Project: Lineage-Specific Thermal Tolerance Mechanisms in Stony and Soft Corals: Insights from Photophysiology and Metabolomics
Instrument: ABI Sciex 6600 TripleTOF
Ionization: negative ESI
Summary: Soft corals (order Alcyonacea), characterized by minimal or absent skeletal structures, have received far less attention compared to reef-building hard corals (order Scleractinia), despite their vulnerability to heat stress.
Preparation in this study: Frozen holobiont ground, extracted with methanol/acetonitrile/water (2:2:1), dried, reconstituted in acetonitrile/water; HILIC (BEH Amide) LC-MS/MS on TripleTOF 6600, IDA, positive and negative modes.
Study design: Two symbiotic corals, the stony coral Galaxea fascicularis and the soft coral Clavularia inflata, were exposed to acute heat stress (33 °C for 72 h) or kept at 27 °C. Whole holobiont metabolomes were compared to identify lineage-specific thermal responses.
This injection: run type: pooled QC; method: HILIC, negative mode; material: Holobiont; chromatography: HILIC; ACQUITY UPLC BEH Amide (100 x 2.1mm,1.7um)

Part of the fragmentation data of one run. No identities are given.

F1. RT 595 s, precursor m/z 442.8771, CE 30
424.860 (999) 380.827 (509) 380.887 (509) 406.843 (376) 265.149 (364) 362.850 (284) 267.152 (244) 424.889 (231) 424.830 (154) 43.002 (110)
352.869 (105) 406.863 (75)

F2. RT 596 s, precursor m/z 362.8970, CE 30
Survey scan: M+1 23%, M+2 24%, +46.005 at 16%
300.938 (999) 59.015 (811) 282.954 (646) 238.897 (593) 300.919 (333)

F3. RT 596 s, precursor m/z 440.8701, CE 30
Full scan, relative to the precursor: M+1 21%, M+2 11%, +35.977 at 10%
422.861 (999) 265.148 (767) 267.142 (414) 386.900 (169) 266.152 (148) 340.870 (140) 378.850 (108) 386.816 (79) 422.836 (78) 422.897 (52)
338.895 (46) 96.960 (42) 265.172 (41) 404.900 (41) 43.001 (31) 404.835 (30) 318.884 (27) 282.957 (25) 274.886 (25) 378.904 (20)
340.896 (19) 59.013 (16) 358.893 (14)

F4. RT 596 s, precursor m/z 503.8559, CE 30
467.840 (999) 467.871 (500) 485.826 (388) 425.857 (182) 423.832 (181) 423.867 (181) 419.848 (135) 336.902 (81) 61.991 (69) 441.838 (46)

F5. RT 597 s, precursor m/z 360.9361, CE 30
265.149 (999) 59.014 (449) 257.926 (276) 342.876 (250) 43.000 (232) 294.878 (139) 276.875 (131) 61.991 (126) 280.930 (91) 60.996 (21)

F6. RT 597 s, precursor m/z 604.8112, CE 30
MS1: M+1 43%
568.868 (999) 524.823 (995) 524.872 (804) 586.807 (510) 550.870 (391) 568.757 (345) 568.841 (345) 559.797 (342) 568.891 (230) 586.786 (117)
568.781 (115) 568.827 (115)

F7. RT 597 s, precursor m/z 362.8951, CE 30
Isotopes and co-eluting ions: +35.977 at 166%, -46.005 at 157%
259.919 (999) 238.889 (766) 42.999 (606)

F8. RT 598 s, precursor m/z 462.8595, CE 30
444.846 (999) 444.880 (391) 426.822 (372) 363.888 (225) 382.873 (157) 426.936 (124) 386.931 (79) 384.896 (78) 384.878 (77) 362.838 (38)
267.147 (33) 61.990 (23)

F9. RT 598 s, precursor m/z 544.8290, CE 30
508.876 (999) 526.832 (427) 478.832 (407) 526.862 (356) 464.794 (334) 482.820 (273) 444.871 (226) 508.850 (70) 480.970 (68) 464.845 (67)
42.999 (61)

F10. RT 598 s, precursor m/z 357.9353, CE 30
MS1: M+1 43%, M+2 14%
61.988 (999) 258.922 (486) 339.880 (50) 274.882 (30) 45.994 (12) 277.870 (12) 281.922 (10)

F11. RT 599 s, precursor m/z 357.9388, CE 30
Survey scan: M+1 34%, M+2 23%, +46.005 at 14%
61.989 (999) 258.924 (484) 274.878 (40) 339.873 (37) 296.861 (29) 240.906 (16) 339.910 (15) 283.952 (14) 59.012 (10)

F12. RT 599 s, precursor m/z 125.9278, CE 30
41.999 (999) 61.987 (48)

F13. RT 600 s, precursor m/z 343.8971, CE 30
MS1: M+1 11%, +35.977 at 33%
258.925 (999) 61.992 (86) 42.003 (14)

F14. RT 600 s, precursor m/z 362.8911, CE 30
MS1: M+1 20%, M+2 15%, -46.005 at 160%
238.895 (999) 344.927 (462) 259.918 (441) 59.014 (385) 278.937 (374) 264.896 (324) 43.000 (196) 300.052 (172) 284.954 (168) 61.985 (157)
137.094 (116) 344.873 (92) 144.029 (60) 61.992 (39)

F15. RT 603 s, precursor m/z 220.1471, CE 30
149.061 (999) 205.127 (638) 148.052 (533) 220.147 (183) 61.987 (159)

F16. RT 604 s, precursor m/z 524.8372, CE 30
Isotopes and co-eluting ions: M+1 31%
488.809 (999) 488.865 (923) 421.852 (382) 506.855 (376) 488.904 (319) 421.881 (257) 146.965 (253) 506.824 (188) 488.834 (185) 421.862 (125)
42.999 (55) 108.990 (44) 42.004 (27)

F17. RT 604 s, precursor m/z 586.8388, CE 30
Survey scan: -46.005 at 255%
550.827 (999) 550.886 (231) 465.869 (221) 568.878 (198) 568.835 (196) 532.833 (155) 550.788 (133) 569.039 (110) 532.911 (91) 524.839 (90)
524.872 (90) 510.855 (89) 568.796 (76) 568.897 (74) 467.869 (71) 465.839 (71) 524.788 (62) 532.866 (61) 265.139 (53) 265.153 (53)
532.324 (45) 146.967 (32) 542.328 (31) 506.849 (30) 492.906 (29) 121.943 (29) 61.989 (26) 266.154 (21)

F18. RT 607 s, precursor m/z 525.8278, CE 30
422.860 (999) 489.915 (489) 525.832 (422) 489.850 (390) 507.841 (365) 422.876 (338) 440.867 (291) 507.899 (259) 445.895 (232) 489.881 (214)
376.895 (193) 463.827 (135) 378.844 (112) 362.905 (100) 507.878 (94) 274.886 (87) 406.908 (84) 386.934 (82) 360.930 (79) 360.955 (79)
507.802 (71) 508.064 (65) 146.965 (63) 61.989 (57) 489.809 (55) 127.977 (47) 462.844 (45) 422.820 (43)

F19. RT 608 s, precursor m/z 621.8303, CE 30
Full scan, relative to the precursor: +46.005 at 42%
585.811 (999) 567.780 (434) 585.785 (408) 603.778 (390) 549.824 (327) 500.825 (278) 603.746 (267) 603.802 (267) 567.870 (259) 586.026 (244)
585.749 (225) 500.852 (178) 567.807 (175) 502.801 (174) 482.850 (170) 603.940 (152) 585.888 (150) 559.810 (147) 545.850 (145) 527.812 (142)
549.855 (109) 467.859 (101) 248.978 (98) 585.847 (89) 326.199 (56) 567.893 (51) 265.143 (50) 603.845 (38)

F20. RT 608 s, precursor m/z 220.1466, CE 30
220.145 (999) 205.123 (901) 149.061 (635) 148.054 (427) 134.034 (97) 61.989 (95) 121.067 (84) 59.012 (61) 107.052 (59) 137.985 (53)
108.019 (47) 154.945 (42) 177.127 (30) 80.965 (10) 65.997 (9)

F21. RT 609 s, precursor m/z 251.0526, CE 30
61.988 (999) 59.986 (155) 96.961 (118) 42.002 (52)

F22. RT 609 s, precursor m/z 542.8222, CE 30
265.147 (999) 488.844 (746) 524.848 (656) 506.816 (644) 524.802 (633) 524.824 (539) 421.866 (525) 466.856 (464) 466.880 (464) 480.803 (359)
439.881 (215) 506.918 (184) 442.893 (172) 524.886 (141) 506.840 (138) 446.866 (130) 524.756 (94) 488.805 (45) 488.890 (45) 488.915 (45)
464.833 (44) 464.891 (44) 423.860 (42) 412.838 (42) 42.005 (13)

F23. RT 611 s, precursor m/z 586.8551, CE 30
465.870 (999) 550.863 (886) 550.819 (671) 568.847 (541) 524.818 (390) 465.834 (280) 568.872 (147) 265.152 (137) 467.885 (136) 508.910 (130)
532.827 (127) 483.793 (115) 524.861 (114) 439.879 (110) 422.843 (108) 421.889 (108) 467.862 (108) 506.850 (103) 436.850 (88) 568.798 (84)
541.831 (73) 483.888 (69) 447.840 (67) 532.920 (48) 42.997 (48) 506.867 (47) 396.867 (42) 548.808 (25)

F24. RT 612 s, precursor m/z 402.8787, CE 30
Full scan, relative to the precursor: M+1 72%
59.016 (999) 384.878 (830) 265.151 (689) 384.931 (659) 232.921 (398) 384.908 (372) 366.872 (363) 384.830 (310) 317.884 (310) 61.988 (308)
344.920 (294) 282.958 (292) 281.958 (292) 317.901 (282) 146.963 (259) 340.867 (241) 96.959 (171) 318.899 (155) 384.968 (124) 153.032 (117)
142.928 (113) 42.999 (111) 116.925 (103) 232.937 (97) 112.954 (92) 317.930 (56) 259.907 (51) 108.989 (45)

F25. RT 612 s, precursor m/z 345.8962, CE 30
260.921 (999) 327.929 (598) 61.989 (369) 260.953 (152) 258.932 (152) 224.951 (106) 283.958 (79) 42.005 (61) 284.955 (40) 122.966 (26)

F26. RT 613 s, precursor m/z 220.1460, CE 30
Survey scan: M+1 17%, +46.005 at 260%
149.061 (999) 205.124 (720) 220.148 (708) 148.053 (197) 61.988 (72) 121.071 (67) 134.034 (63) 204.109 (42) 59.014 (37) 121.066 (35)
105.068 (33) 42.003 (30) 147.042 (19) 65.998 (13) 189.092 (11)

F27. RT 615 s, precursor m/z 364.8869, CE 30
59.014 (999) 240.901 (263) 180.888 (260) 61.989 (219) 248.961 (191) 302.038 (168) 280.913 (137) 265.143 (133) 328.933 (132) 346.905 (90)
328.914 (88) 302.927 (84) 248.979 (76) 43.001 (63) 60.992 (57) 100.935 (49) 278.097 (40) 265.154 (39)

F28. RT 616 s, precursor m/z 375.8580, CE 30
339.877 (999) 232.924 (321) 281.898 (111) 59.015 (109) 257.919 (107) 61.988 (73) 292.883 (71) 275.891 (69) 238.110 (64) 357.835 (63)
332.844 (62) 116.926 (59) 317.884 (59) 296.873 (57) 126.056 (54) 274.876 (33) 80.917 (30) 119.946 (25) 78.918 (15) 314.877 (15)
60.993 (13) 42.004 (11)

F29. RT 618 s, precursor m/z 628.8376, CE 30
525.844 (999) 592.808 (779) 543.864 (659) 592.886 (585) 525.817 (480) 592.847 (420) 491.881 (351) 440.884 (333) 497.785 (303) 610.803 (280)
574.827 (271) 552.829 (213) 507.837 (204) 574.857 (204) 497.815 (202) 467.880 (196) 146.962 (168) 440.850 (143) 424.840 (140) 628.844 (113)
610.980 (112) 81.989 (102) 491.912 (100) 481.849 (99) 592.781 (96) 525.884 (71) 526.829 (52) 509.931 (51)

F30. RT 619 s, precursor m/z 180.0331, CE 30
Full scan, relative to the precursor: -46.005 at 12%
79.958 (999) 59.013 (307) 61.990 (251) 76.968 (210)

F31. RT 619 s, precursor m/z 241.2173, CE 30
222.997 (999) 42.999 (146)

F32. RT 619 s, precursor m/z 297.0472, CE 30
116.929 (999) 59.015 (887)

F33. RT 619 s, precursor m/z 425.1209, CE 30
388.888 (999) 274.882 (988) 61.988 (657) 388.925 (353) 146.968 (217) 59.013 (137) 344.935 (111)

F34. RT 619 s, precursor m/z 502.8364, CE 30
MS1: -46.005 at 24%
466.840 (999) 466.872 (859) 422.861 (243) 422.884 (133) 484.934 (95) 448.850 (46)

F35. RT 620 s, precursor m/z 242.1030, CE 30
61.988 (999)

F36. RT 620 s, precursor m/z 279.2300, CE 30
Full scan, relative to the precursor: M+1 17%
260.916 (999) 198.901 (470) 216.913 (420) 61.988 (375) 242.913 (148) 198.912 (134) 116.963 (103)

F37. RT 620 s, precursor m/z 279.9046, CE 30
61.989 (999) 261.924 (456)

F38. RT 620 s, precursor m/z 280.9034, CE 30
61.990 (999) 59.014 (487)

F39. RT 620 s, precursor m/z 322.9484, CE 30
185.045 (999) 59.013 (846)

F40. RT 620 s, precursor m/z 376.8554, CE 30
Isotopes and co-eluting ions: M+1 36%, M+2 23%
340.869 (999) 274.872 (560) 248.984 (427) 340.845 (375) 340.887 (375) 80.916 (243) 116.932 (219) 59.016 (208)

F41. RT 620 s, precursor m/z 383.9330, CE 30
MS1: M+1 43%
280.908 (999) 61.989 (640)

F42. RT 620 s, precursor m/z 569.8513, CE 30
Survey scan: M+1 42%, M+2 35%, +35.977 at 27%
466.864 (999)

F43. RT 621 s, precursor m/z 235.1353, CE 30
198.906 (999) 207.145 (946) 235.136 (706) 158.920 (414) 220.149 (293) 216.905 (290) 216.917 (290) 115.037 (212) 198.895 (185) 160.085 (166)
205.122 (94) 65.998 (53)

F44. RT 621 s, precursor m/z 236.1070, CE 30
61.989 (999)

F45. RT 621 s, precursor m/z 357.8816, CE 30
61.989 (999) 258.920 (361) 232.923 (18) 339.872 (18)

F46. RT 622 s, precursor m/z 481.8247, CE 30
445.845 (999) 396.868 (987) 445.898 (539) 362.891 (312) 362.905 (312) 318.887 (292) 401.835 (284) 463.913 (267) 362.870 (247) 383.841 (185)
463.827 (127) 293.184 (101) 403.828 (95) 317.893 (84) 378.842 (80) 265.151 (72) 445.872 (68) 463.858 (51) 352.871 (44) 43.003 (31)
146.970 (29) 265.138 (26) 119.946 (26) 427.833 (24) 121.944 (13)

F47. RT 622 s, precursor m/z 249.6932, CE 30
249.981 (999)

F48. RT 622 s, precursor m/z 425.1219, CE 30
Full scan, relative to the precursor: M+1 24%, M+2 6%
388.883 (999) 274.879 (530) 61.987 (504) 388.929 (421) 362.889 (305) 43.001 (157)

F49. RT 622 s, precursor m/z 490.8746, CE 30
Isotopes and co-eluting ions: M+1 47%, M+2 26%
387.931 (999) 60.994 (951) 59.014 (312) 119.949 (222)

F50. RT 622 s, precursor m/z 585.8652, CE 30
549.843 (999) 549.876 (874) 466.867 (863) 549.815 (624) 500.851 (477) 505.887 (359) 466.890 (345) 146.967 (258) 464.867 (115)

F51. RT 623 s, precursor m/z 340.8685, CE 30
61.990 (999) 258.921 (317) 278.882 (164) 59.015 (132) 146.963 (119) 43.000 (97) 60.994 (77)
